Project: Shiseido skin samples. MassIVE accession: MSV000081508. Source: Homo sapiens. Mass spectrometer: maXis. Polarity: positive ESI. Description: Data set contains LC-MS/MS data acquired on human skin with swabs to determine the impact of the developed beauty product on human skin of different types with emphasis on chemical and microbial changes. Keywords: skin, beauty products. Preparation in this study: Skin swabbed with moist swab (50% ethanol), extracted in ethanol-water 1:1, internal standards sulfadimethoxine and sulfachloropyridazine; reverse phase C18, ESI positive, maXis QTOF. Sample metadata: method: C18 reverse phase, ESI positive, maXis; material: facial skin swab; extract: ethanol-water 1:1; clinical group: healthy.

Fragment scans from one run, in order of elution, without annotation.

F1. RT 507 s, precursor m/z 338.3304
218.864=9999,
256.246=8335,
300.212=2307

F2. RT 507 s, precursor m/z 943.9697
188.909=5779,
202.877=5223,
396.298=6555,
412.964=4666,
420.818=8000,
451.753=4779,
480.737=5333,
508.988=7447,
550.899=8447,
633.464=5223,
758.489=8447,
785.478=9999,
882.556=6448,
941.655=5889

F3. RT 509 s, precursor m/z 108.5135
87.142=9999

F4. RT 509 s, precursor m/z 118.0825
83.299=394,
118.084=9999

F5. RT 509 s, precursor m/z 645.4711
171.012=7449,
215.141=8980,
249.197=8164,
268.130=6221,
271.163=8468,
291.232=6531,
446.370=6018,
449.815=7955,
510.456=6221,
537.307=7651,
584.674=6531,
625.511=9999,
627.474=7449,
642.324=6221

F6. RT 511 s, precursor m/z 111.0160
90.502=1090,
98.511=7757,
99.500=5769,
108.521=9999

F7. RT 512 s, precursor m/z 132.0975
75.092=3429,
86.098=9999,
100.012=7883

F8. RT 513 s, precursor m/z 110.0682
99.511=5834,
100.502=790,
110.070=9999

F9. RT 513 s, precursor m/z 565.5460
281.295=9999,
282.276=4430,
285.808=1560,
299.322=2339,
309.318=2005,
310.305=7408,
311.308=4763,
312.322=1754,
327.334=7522,
328.331=1867,
412.209=1672,
465.788=1810,
527.795=1838,
563.344=1504

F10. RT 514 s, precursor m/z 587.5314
101.065=9999,
232.123=9258,
242.846=9818,
255.995=1760,
291.068=5094,
416.750=5000,
423.971=5185,
444.782=8518,
474.663=8336,
508.377=4538,
529.797=6299,
554.289=3427,
585.371=6114,
585.442=9077

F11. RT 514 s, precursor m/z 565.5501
167.893=699,
223.905=1323,
226.951=1030,
281.302=1603,
282.278=9999,
283.286=1577,
299.295=788,
300.309=1323,
309.323=3701,
310.311=8080,
311.315=3549,
327.335=942,
453.046=1145,
548.557=814

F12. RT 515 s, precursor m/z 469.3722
80.944=5843,
216.920=7125,
254.245=6436,
255.129=9107,
270.241=9999,
271.244=6137,
285.317=1386,
332.943=4949,
335.031=1781,
338.108=3563,
420.795=4751,
449.817=4257,
459.274=2575

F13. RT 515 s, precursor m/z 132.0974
86.095=2267,
115.963=1280,
116.971=2023,
117.954=1050,
124.963=934,
132.100=9999

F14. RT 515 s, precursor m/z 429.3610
158.072=6598,
163.907=9999,
177.016=8833,
190.170=8446,
213.167=6795,
231.099=6991,
299.144=5340,
346.008=6212,
366.907=2038,
378.036=4852,
427.213=7280

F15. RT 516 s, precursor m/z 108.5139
99.512=9999

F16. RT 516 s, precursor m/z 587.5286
154.081=4890,
176.902=6849,
242.847=9128,
278.141=7391,
284.807=5435,
357.045=9999,
387.920=4783,
389.300=9889,
393.287=6087,
418.990=9780,
421.147=8043,
426.825=5219,
467.338=5435,
570.790=8263

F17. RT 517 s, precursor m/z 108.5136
99.513=9999

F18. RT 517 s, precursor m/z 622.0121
216.107=4173,
254.915=3141,
270.986=3141,
279.988=3100,
287.054=3924,
292.926=3387,
411.954=3222,
413.964=4048,
415.981=3842,
434.958=3100,
475.999=3637,
477.986=5165,
538.138=4750,
540.002=9999

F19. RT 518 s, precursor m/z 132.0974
86.094=6059,
100.058=920,
115.961=707,
132.100=9999

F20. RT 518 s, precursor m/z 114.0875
114.029=1186,
114.091=9999

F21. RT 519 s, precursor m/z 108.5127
97.009=9999

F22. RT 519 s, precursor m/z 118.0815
117.960=4040,
118.086=9999,
118.114=3596

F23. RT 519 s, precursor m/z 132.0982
86.111=2107,
87.118=638,
98.966=1511,
100.012=1319,
109.017=2658,
112.019=2766,
116.967=1362,
132.100=9999

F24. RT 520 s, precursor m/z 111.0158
91.960=8925,
92.948=9763,
100.015=9999

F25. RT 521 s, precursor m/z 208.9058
125.078=488,
149.068=3454,
150.060=3576,
190.901=9999,
208.906=2519

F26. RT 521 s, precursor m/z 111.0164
97.013=9999,
109.019=8612

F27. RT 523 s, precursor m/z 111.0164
97.005=9999

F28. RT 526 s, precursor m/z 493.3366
141.120=4225,
158.967=3389,
188.952=2426,
193.091=2761,
239.249=4894,
286.974=2803,
326.125=2260,
326.863=2677,
327.251=9999,
328.252=3807,
329.305=2384,
347.996=3892,
454.960=3934,
491.426=2677

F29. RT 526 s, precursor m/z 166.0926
98.063=1416,
124.082=1327,
125.071=1999,
139.091=1858,
150.093=1380,
166.096=9999

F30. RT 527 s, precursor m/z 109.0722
90.506=2741,
99.515=5781,
100.509=2580,
109.074=9999

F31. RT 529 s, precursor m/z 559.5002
153.047=9462,
190.899=8393,
222.916=9999,
258.885=6159,
346.793=4287,
350.317=3662,
352.801=4465,
390.017=5446,
404.739=8574,
450.809=6430,
508.690=6877,
534.988=4287,
553.197=6696,
557.432=4018

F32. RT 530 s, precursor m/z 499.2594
132.982=3054,
134.998=9999,
163.156=5276,
284.812=8333,
286.815=3402,
300.831=3887,
311.140=4095,
317.183=4720,
337.103=5693,
350.806=5972,
423.229=4304,
450.756=7986,
452.795=3750,
484.356=6668

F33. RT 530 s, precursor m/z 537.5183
95.084=417,
202.049=453,
203.035=596,
238.955=401,
250.913=406,
271.056=427,
281.293=2324,
282.277=9999,
283.287=2878,
299.306=2668,
402.172=411,
478.301=427,
499.277=917

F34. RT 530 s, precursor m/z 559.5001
190.905=9403,
196.137=7140,
240.877=9403,
284.815=6189,
297.104=5473,
363.184=9999,
364.966=8452,
413.376=5833,
470.717=8927,
512.985=3928,
514.694=3928,
536.318=3928,
541.394=7976

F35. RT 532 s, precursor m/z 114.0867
103.008=1053,
114.089=9999

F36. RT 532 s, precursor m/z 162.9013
114.956=9999,
132.966=5998,
148.085=7694,
162.903=9099

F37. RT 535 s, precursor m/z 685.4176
157.078=1883,
175.139=2166,
184.892=1193,
190.901=9999,
208.912=1836,
309.831=1586,
381.741=1852,
433.790=1586,
458.736=2465,
537.560=1115,
539.432=1177,
598.953=1334,
643.094=1115,
683.472=1821

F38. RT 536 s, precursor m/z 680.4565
274.147=1844,
291.163=1699,
344.849=2379,
439.201=8266,
440.209=2444,
495.267=5322,
496.261=3332,
517.803=1537,
551.327=1990,
552.332=2232,
607.389=5161,
663.452=9999,
664.449=2766,
665.454=3510

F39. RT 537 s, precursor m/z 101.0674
84.099=513,
101.070=9999

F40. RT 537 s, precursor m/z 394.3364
82.934=547,
90.975=2705,
168.032=2705,
178.040=1550,
250.162=2734,
322.253=9999,
324.271=1732,
337.270=1853,
374.895=2521,
378.244=1672,
392.203=4375

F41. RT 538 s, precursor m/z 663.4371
325.740=2751,
327.069=5503,
369.955=3138,
383.134=3265,
439.206=5348,
495.265=9999,
496.267=9102,
551.331=8022,
551.464=2597,
552.337=3059,
588.284=2906,
607.386=7222,
660.833=2829,
660.929=2880

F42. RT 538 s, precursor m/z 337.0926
205.198=8858,
245.065=9999,
260.912=1875,
325.248=8958,
334.956=8232,
335.173=5315

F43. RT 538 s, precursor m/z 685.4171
179.137=5741,
190.111=4358,
190.907=9999,
209.915=4205,
289.174=4665,
290.828=4307,
355.263=4975,
440.200=4408,
497.273=3897,
515.360=3999,
553.324=5741,
576.891=3847,
664.463=7228,
667.524=3691

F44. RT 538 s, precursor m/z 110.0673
85.744=9999

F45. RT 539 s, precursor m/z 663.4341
123.049=2629,
251.045=4823,
283.281=2438,
327.076=5015,
383.136=3835,
439.200=3945,
495.265=9532,
496.267=8193,
551.330=5920,
552.331=9999,
553.337=2602,
590.397=2165,
607.394=8162,
608.405=5015

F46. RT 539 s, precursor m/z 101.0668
98.004=9999

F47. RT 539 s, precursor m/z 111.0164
98.959=9258,
109.037=9999

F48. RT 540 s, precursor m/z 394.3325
90.973=6201,
158.966=6275,
236.150=6045,
247.124=3796,
310.016=4650,
322.269=5734,
323.250=5116,
326.138=4028,
349.845=4339,
352.761=3023,
367.261=4105,
375.340=5268,
392.177=3796,
392.227=9999

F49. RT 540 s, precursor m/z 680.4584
251.050=2719,
303.827=1452,
327.070=1875,
328.083=1706,
383.133=5151,
439.200=6484,
495.269=6435,
514.954=1621,
551.330=6655,
607.393=6318,
608.393=3293,
609.451=1588,
663.458=9999,
664.452=6738

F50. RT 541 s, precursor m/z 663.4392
284.814=1921,
327.076=1360,
328.082=1438,
383.138=2418,
439.196=3215,
440.209=1621,
495.264=9999,
496.292=1503,
551.325=3281,
551.367=3020,
607.393=5268,
608.395=1608,
656.506=1229,
661.499=1752

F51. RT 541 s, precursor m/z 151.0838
117.980=9999,
118.954=7192,
124.085=5546,
151.086=5410

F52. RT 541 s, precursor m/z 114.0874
113.056=1194,
114.064=1471,
114.091=9999,
114.149=490

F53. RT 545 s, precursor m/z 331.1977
173.132=7629,
200.968=1579,
203.051=7629,
276.029=2632,
329.190=9999

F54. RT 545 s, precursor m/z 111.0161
88.004=9999,
97.012=4808,
109.021=6240

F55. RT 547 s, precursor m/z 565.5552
158.966=1604,
190.890=1347,
281.260=1461,
282.277=3812,
299.307=1060,
309.324=1318,
310.309=9999,
311.311=3180,
318.190=1919,
327.332=1117,
327.955=2636,
437.282=1375,
491.791=1461,
544.997=1691

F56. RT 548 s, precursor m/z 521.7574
168.912=1422,
186.235=909,
188.904=1865,
190.903=9999,
191.906=1842,
249.161=2027,
290.831=1422,
354.979=1142,
361.899=1189,
439.241=1632,
480.226=839,
519.262=699

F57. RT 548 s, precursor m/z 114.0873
114.092=9999

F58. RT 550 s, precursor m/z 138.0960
110.070=9999

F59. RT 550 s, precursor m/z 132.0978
79.994=2644,
86.095=4914,
114.978=1781,
116.974=2097,
120.021=3276,
121.019=2644,
126.958=2069,
132.101=9999

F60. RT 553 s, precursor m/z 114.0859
97.063=2291,
114.088=9999

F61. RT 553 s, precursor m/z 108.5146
108.077=9999,
108.516=3049

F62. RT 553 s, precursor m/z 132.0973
86.098=5761,
132.101=9999

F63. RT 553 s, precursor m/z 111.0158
110.073=1637,
110.089=3034,
111.056=2885,
111.089=9999

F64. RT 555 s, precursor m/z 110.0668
97.007=2903,
99.508=1991,
100.504=1870,
110.068=9999

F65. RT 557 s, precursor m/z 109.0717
100.506=2446,
109.074=9999

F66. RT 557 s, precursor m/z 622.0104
106.035=6874,
123.115=5398,
147.054=4970,
166.919=6011,
190.902=4725,
247.929=9999,
274.922=4663,
302.842=4725,
311.944=4541,
352.125=4601,
352.949=6874,
539.999=6261,
572.936=5827,
582.466=4725

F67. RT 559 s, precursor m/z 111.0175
97.009=9999

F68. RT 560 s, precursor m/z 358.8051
102.081=539,
162.903=2335,
190.899=9999,
195.063=2844,
317.258=2455,
357.181=1706,
357.263=2605

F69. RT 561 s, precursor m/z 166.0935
80.945=1863,
95.083=3410,
124.088=5414,
125.071=1548,
148.085=2751,
166.097=9999

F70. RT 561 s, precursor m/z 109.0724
108.082=1311,
108.520=2868,
109.073=9999

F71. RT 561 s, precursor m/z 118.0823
117.951=649,
118.085=9999,
118.118=2019

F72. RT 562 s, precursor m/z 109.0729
74.876=330,
92.008=1761,
99.512=2861,
109.076=9999

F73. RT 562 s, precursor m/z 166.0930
124.088=2656,
125.078=1550,
166.097=9999

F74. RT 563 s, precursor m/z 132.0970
86.098=9999,
87.053=8165

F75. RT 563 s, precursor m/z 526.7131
180.885=1115,
190.905=9999,
262.829=2129,
284.809=2973,
362.834=946

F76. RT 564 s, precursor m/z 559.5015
123.016=9999,
174.029=9395,
226.947=9828,
255.059=7564,
262.942=4869,
308.843=6086,
341.338=4958,
352.804=6436,
369.274=4434,
378.298=6522,
389.194=6001,
431.880=4609,
542.967=4523,
557.316=8264

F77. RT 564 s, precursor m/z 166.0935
124.083=9999,
125.084=3842,
126.064=6020,
148.087=4445

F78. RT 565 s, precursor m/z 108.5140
99.509=9999,
108.517=9332

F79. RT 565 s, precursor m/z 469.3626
154.086=9492,
156.863=4235,
184.888=4489,
188.902=7203,
203.126=7117,
226.921=5000,
232.103=5253,
288.180=9999,
303.154=7371,
327.913=5760,
368.894=1610,
429.003=1525

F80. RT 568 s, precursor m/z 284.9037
95.081=6586,
243.886=2927,
252.907=4961,
256.889=4309,
261.895=9431,
262.885=4064,
283.116=9999

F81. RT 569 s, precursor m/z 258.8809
90.974=9999,
163.107=859,
240.964=516,
257.144=2378

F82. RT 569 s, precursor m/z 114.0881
113.112=1400,
114.089=9999

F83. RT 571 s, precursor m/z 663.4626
115.076=7876,
140.979=6989,
267.853=4957,
286.987=5577,
290.182=7256,
302.141=7170,
352.801=6015,
393.314=4248,
416.285=3804,
425.770=5930,
495.186=6015,
499.384=9470,
551.368=9999,
607.404=4248

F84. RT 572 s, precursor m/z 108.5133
108.084=9999

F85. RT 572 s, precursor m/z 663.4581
153.052=6487,
162.071=4596,
233.169=4663,
278.912=5067,
282.819=4865,
344.877=4798,
385.282=7634,
398.251=7567,
497.374=9999,
498.383=8923,
577.391=6218,
627.025=4798,
661.449=8176,
661.515=5067

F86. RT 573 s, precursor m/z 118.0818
112.657=9999

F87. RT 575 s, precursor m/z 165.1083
80.946=1009,
85.038=1127,
124.084=2231,
125.079=1052,
148.105=807,
165.110=9999

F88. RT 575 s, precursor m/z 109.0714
99.511=2245,
109.075=9999

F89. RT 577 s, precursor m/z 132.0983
86.097=2978,
87.996=2383,
101.012=1354,
111.018=1733,
114.954=541,
119.965=848,
132.100=9999

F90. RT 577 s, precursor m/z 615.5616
222.982=9999,
249.934=1539,
306.816=5128,
312.052=3761,
402.755=3846,
422.987=4360,
446.880=3247,
494.784=5811,
550.180=5043,
563.707=3078,
572.749=5642,
613.358=7009

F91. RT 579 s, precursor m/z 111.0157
99.510=9999
